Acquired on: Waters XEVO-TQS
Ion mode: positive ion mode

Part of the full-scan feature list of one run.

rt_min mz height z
8.36 233.864 2.3e7 -
8.36 622.170 2.1e7 -
8.36 235.656 1.8e7 -
8.36 235.528 1.7e7 -
8.37 235.912 2.1e7 -
8.37 235.848 2.0e7 -
8.37 578.324 2.0e7 -
8.37 236.040 2.0e7 -
8.37 234.120 1.9e7 -
8.37 235.720 1.9e7 -
8.39 233.928 2.3e7 -
8.39 234.056 2.2e7 -
8.39 446.013 1.7e7 -
8.43 622.234 2.1e7 -
8.43 118.241 2.0e7 -
8.43 150.125 1.9e7 -
8.45 534.157 2.3e7 -
8.45 533.901 2.2e7 -
8.45 162.097 2.2e7 -
8.45 534.093 2.1e7 -
8.45 621.914 2.0e7 -
8.45 533.837 1.9e7 -
8.45 149.996 1.8e7 -
8.47 235.784 2.1e7 -
8.48 534.349 2.0e7 -
8.48 236.104 1.9e7 -
8.48 144.939 1.8e7 -
8.48 665.952 1.7e7 -
8.52 534.029 2.1e7 -
8.52 150.253 1.8e7 -
8.54 233.608 2.2e7 -
8.56 150.317 1.7e7 -
8.57 149.932 1.8e7 -
8.59 162.161 2.1e7 -
8.59 622.042 2.1e7 -
8.61 178.870 3.7e7 -
8.61 161.713 2.1e7 -
8.61 577.876 2.1e7 -
8.61 180.855 1.7e7 -
8.63 235.976 2.0e7 -
8.63 666.208 1.9e7 -
8.63 666.272 1.8e7 -
8.63 145.131 1.6e7 -
8.65 117.921 1.9e7 -
8.67 710.246 1.8e7 -
8.68 117.985 2.2e7 -
8.68 534.413 1.9e7 -
8.72 622.106 2.2e7 -
8.72 534.285 2.2e7 -
8.77 178.998 4.3e7 -
8.77 178.934 4.2e7 -
8.77 178.742 3.9e7 -
8.77 178.806 3.9e7 -
8.77 179.062 3.8e7 -
8.77 178.678 3.4e7 -
8.77 178.614 3.0e7 -
8.77 179.318 2.7e7 -
8.77 178.550 2.4e7 -
8.77 489.989 1.9e7 -
8.77 490.117 1.9e7 -
8.77 666.016 1.8e7 -
8.77 490.309 1.8e7 -
8.77 180.791 1.8e7 -
8.77 533.709 1.6e7 -
8.81 578.196 2.2e7 -
8.81 533.965 2.1e7 -
8.81 578.516 1.7e7 -
8.81 666.336 1.6e7 -
8.83 578.004 2.2e7 -
8.83 490.181 1.9e7 -
8.85 578.068 2.2e7 -
8.85 577.940 2.1e7 -
8.85 490.373 1.8e7 -
8.87 161.649 1.9e7 -
8.90 489.925 1.9e7 -
8.90 622.426 1.8e7 -
8.92 578.132 2.3e7 -
8.96 534.221 2.3e7 -
8.97 233.672 2.0e7 -
8.99 622.362 2.0e7 -
8.99 343.718 1.7e7 -
9.01 251.277 1.7e7 -
9.07 578.388 2.0e7 -
9.07 578.452 1.7e7 -
9.10 322.656 1.6e7 -
9.12 324.961 2.2e7 -
9.12 324.897 2.1e7 -
9.12 324.577 2.0e7 -
9.12 324.513 1.9e7 -
9.12 322.849 1.7e7 -
9.14 252.813 3.8e7 -
9.14 253.133 3.3e7 -
9.14 324.641 2.0e7 -
9.14 324.449 1.7e7 -
9.16 252.557 3.1e7 -
9.16 251.213 2.5e7 -
9.18 250.445 2.4e7 -
9.19 251.021 4.0e7 -
9.19 251.149 3.4e7 -
9.19 252.621 3.4e7 -
